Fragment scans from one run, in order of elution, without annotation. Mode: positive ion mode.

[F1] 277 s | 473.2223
(147.020,13), (147.117,4), (165.031,5), (210.991,4),
(229.002,5), (305.034,6), (361.097,14), (417.159,100),
(473.222,48)

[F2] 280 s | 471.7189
(59.062,24), (86.095,7), (132.141,9), (271.244,100),
(376.388,45), (417.155,31), (418.372,31), (453.400,65),
(454.393,82)

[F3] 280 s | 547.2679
(59.064,8), (74.097,3), (89.114,1), (269.139,2),
(342.865,2), (413.285,1), (417.165,1), (487.232,3),
(488.292,3), (529.406,2), (530.371,3), (547.270,100)

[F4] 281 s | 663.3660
(59.063,3), (184.073,5), (271.216,3), (279.102,1),
(279.113,2), (509.152,1), (509.180,7), (510.188,5),
(565.267,5), (566.239,6), (603.363,2), (605.320,1),
(621.300,9), (621.330,1), (621.342,1), (622.308,12),
(622.337,3), (643.290,16), (663.372,100)

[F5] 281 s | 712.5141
(88.113,15), (89.116,2), (90.119,1), (184.074,4),
(621.299,14), (623.305,4), (643.273,5), (643.303,14),
(643.338,1), (644.284,8), (644.314,12), (652.166,2),
(668.312,2), (694.355,9), (694.377,5), (694.397,2),
(695.456,3), (708.412,2), (712.514,100)

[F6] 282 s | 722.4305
(101.107,2), (102.128,28), (509.189,4), (565.250,3),
(621.312,57), (722.428,100)

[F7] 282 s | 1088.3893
(467.252,7), (468.250,8), (616.176,100), (643.290,9),
(643.319,4), (644.299,9), (1088.397,50)

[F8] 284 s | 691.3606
(69.045,2), (70.049,1), (71.061,12), (184.070,4),
(301.144,8), (369.337,1), (370.359,1), (413.269,20),
(631.188,1), (631.224,1), (631.328,2), (640.783,1),
(691.361,100)

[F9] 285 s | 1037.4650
(417.159,26), (509.180,6), (565.246,9), (621.312,100),
(643.299,4), (645.280,3), (1037.465,92)

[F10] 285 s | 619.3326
(470.352,88), (509.179,92), (560.173,97), (565.263,97),
(601.472,100)

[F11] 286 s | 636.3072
(184.077,20), (219.177,5), (335.166,3), (509.179,35),
(619.302,50), (619.481,57), (621.306,100), (636.312,9)

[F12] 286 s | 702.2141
(207.031,4), (223.064,13), (266.998,8), (281.051,15),
(297.083,10), (315.095,3), (341.017,27), (355.071,58),
(371.103,58), (429.088,46), (445.120,44), (463.131,3),
(503.105,2), (519.144,4), (643.290,13), (644.292,4),
(651.155,2), (667.176,13), (685.206,3), (702.216,100)

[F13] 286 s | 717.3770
(97.076,28), (184.074,19), (185.083,1), (616.155,4),
(616.179,11), (621.307,1), (622.316,8), (639.346,3),
(659.244,1), (659.280,2), (715.268,2), (717.383,100)

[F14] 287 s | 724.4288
(102.128,13), (103.131,4), (510.187,2), (511.187,2),
(566.253,2), (567.249,2), (621.318,7), (622.316,24),
(623.317,60), (683.231,12), (724.429,100)

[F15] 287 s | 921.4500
(301.142,17), (643.293,100), (921.446,67)

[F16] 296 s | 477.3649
(59.062,100), (223.048,3), (239.137,6), (243.180,4),
(279.108,4), (301.144,4), (335.180,8), (361.097,10),
(375.323,3), (405.234,3), (417.158,26), (449.370,7),
(460.283,9)

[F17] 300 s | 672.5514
(253.195,3), (271.204,2), (307.240,2), (317.222,1),
(325.254,2), (335.244,5), (353.248,23), (371.257,30),
(389.270,35), (414.298,4), (432.314,12), (587.391,1),
(614.190,1), (637.461,2), (637.525,4), (655.526,5),
(672.557,100)

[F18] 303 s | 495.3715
(153.056,5), (301.141,4), (381.341,7), (391.348,4),
(409.315,3), (413.267,100), (419.352,19), (435.353,4),
(449.360,3), (477.236,6), (495.374,17)

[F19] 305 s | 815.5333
(163.112,16), (184.073,63), (185.074,9), (219.174,100),
(337.273,6), (413.262,96), (455.309,10), (546.260,5),
(580.331,15), (602.328,15), (630.313,12), (630.335,6),
(658.382,44), (686.386,66), (697.491,6), (714.469,6),
(728.517,8), (755.461,4), (755.506,12), (770.521,6),
(779.529,5), (780.522,8), (781.563,34), (797.544,39),
(797.581,9), (797.619,9), (798.500,27), (798.531,11)

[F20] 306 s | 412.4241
(59.062,100), (88.109,6), (88.118,3), (102.092,5),
(116.102,10), (119.087,12), (134.043,10), (135.121,21),
(156.131,6), (301.138,8), (377.291,9), (395.351,9),
(395.386,82), (412.425,88)

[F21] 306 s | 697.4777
(514.460,48), (638.451,100)

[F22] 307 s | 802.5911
(184.073,18), (784.586,76), (802.584,100)

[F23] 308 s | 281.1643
(122.032,4), (123.034,3), (149.022,59), (150.026,83),
(151.027,100), (205.083,4), (206.087,10), (207.091,18),
(281.164,32)

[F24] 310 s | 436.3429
(71.085,3), (85.103,3), (113.059,2), (113.130,6),
(149.022,48), (167.033,9), (261.038,7), (261.152,4),
(275.163,5), (279.043,3), (279.163,3), (307.258,14),
(311.293,4), (335.129,3), (377.126,11), (391.281,63),
(395.097,3), (395.123,3), (401.289,4), (418.373,7),
(419.139,2), (419.164,25), (419.191,3), (419.325,18),
(419.360,6), (436.338,100)

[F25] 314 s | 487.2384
(97.076,6), (147.021,6), (165.031,3), (165.088,6),
(301.148,5), (305.030,5), (361.086,5), (417.157,100),
(427.351,5), (427.381,4), (445.365,11), (445.384,5),
(470.402,5), (487.235,66)

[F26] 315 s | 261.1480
(54.990,19), (98.974,100), (99.979,13), (105.068,13),
(140.000,53), (158.996,36), (159.996,8), (201.109,36),
(226.152,19)

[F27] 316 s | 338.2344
(59.062,100), (60.057,9), (60.066,19), (60.083,21),
(101.057,5), (123.114,3), (149.022,8), (202.043,3),
(205.092,3), (256.266,10), (279.129,4), (279.151,9),
(280.099,6), (303.314,13), (321.322,5)

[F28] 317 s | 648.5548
(337.252,13), (355.265,66), (373.274,80), (391.283,100),
(631.531,9), (631.560,4), (648.552,49)

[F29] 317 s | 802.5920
(184.072,47), (219.171,3), (619.463,5), (701.559,7),
(740.508,9), (743.467,4), (784.583,100)

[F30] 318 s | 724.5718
(540.474,13), (541.478,57), (664.468,11), (665.471,100)

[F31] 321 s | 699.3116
(521.137,3), (522.138,13), (579.536,8), (595.172,18),
(601.518,12), (638.165,8), (639.161,100), (657.170,14),
(682.392,16)

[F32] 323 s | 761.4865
(140.120,4), (163.111,4), (179.109,3), (184.073,11),
(219.173,82), (311.258,6), (313.278,3), (314.280,5),
(340.297,3), (520.202,5), (549.495,8), (550.491,27),
(568.517,5), (575.275,4), (620.474,4), (632.333,46),
(688.391,43), (701.506,3), (702.568,4), (703.567,22),
(723.544,3), (731.524,4), (744.458,33), (761.480,100)

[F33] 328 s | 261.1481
(98.976,100), (99.975,51), (140.005,41), (158.997,54),
(159.997,14), (178.953,31), (200.056,36), (226.151,9),
(226.176,9), (246.142,18), (261.145,77)

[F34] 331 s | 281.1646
(121.028,3), (123.035,3), (149.023,63), (150.027,76),
(151.028,100), (206.089,6), (207.092,19), (281.165,26)

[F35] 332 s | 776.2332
(207.031,2), (223.062,7), (266.999,5), (281.051,18),
(297.082,8), (341.018,16), (355.070,43), (371.102,52),
(389.112,4), (415.037,3), (429.090,26), (445.121,31),
(503.108,20), (519.136,7), (593.454,2), (717.435,2),
(725.164,2), (741.197,23), (776.233,100)

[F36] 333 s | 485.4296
(59.063,35), (207.100,2), (219.047,2), (245.196,3),
(384.330,2), (465.862,5), (467.340,6), (467.356,11),
(467.385,3), (485.430,100)

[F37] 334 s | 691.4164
(184.073,46), (185.075,15), (186.075,6), (301.141,35),
(413.266,100), (691.418,41)

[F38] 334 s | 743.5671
(146.989,1), (149.025,2), (184.072,3), (185.075,1),
(205.086,2), (206.089,1), (279.158,5), (280.163,3),
(352.358,1), (353.364,1), (429.374,4), (430.376,7),
(448.353,1), (448.391,1), (465.408,1), (560.500,10),
(684.490,17), (743.562,100)

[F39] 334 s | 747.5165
(184.073,13), (301.141,100), (469.319,3), (469.364,63),
(575.502,4), (689.556,51), (747.516,68)

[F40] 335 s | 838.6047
(184.072,10), (780.555,100), (838.604,34)

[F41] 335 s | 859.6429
(413.265,100), (469.360,19)

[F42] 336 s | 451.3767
(57.072,3), (71.087,4), (85.103,4), (151.075,10),
(163.075,4), (165.091,13), (177.090,11), (179.106,5),
(181.087,3), (191.108,4), (205.126,4), (219.140,3),
(229.161,3), (233.155,2), (237.147,3), (247.169,3),
(251.165,4), (265.181,5), (275.201,3), (279.196,7),
(293.213,7), (307.229,7), (321.244,7), (335.257,5),
(373.312,10), (391.323,18), (409.332,34), (451.376,100)

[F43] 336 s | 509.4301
(59.063,29), (119.026,3), (151.080,3), (151.092,1),
(165.092,3), (195.112,1), (251.157,1), (265.181,1),
(279.198,2), (293.212,2), (301.159,5), (355.303,2),
(373.309,3), (391.282,1), (391.313,2), (391.330,3),
(409.333,2), (409.353,1), (451.382,19), (465.197,2),
(509.429,100)

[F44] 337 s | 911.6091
(457.244,1), (516.303,3), (517.307,2), (643.450,1),
(643.478,1), (651.544,1), (767.465,6), (826.539,35),
(829.553,2), (853.565,2), (866.557,1), (867.538,12),
(911.609,100)

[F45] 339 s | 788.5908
(184.072,12), (730.538,100), (788.586,48)

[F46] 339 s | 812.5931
(184.072,19), (337.274,11), (339.278,7), (339.297,8),
(601.501,14), (601.528,28), (619.538,9), (626.520,7),
(627.529,3), (753.473,6), (754.536,100), (794.608,3),
(795.570,5)

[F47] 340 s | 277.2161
(57.072,3), (179.106,13), (235.167,100), (277.216,32)

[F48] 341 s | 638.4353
(88.113,20), (453.113,3), (509.184,19), (565.249,17),
(621.308,91), (638.436,100)

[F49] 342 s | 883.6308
(100.112,4), (184.074,2), (185.075,1), (339.063,1),
(446.160,1), (664.339,1), (665.346,1), (756.560,2),
(780.566,2), (781.402,1), (781.567,4), (782.565,16),
(825.565,1), (825.588,1), (854.531,1), (854.571,4),
(883.631,100)

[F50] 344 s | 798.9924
(149.025,28), (184.073,100), (391.282,92), (392.289,14),
(475.994,10), (602.536,6), (697.317,19), (756.583,13),
(779.553,20), (780.564,13), (780.593,30)

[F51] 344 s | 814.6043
(184.073,12), (756.555,100), (814.606,22)

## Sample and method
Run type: pooled QC
Title: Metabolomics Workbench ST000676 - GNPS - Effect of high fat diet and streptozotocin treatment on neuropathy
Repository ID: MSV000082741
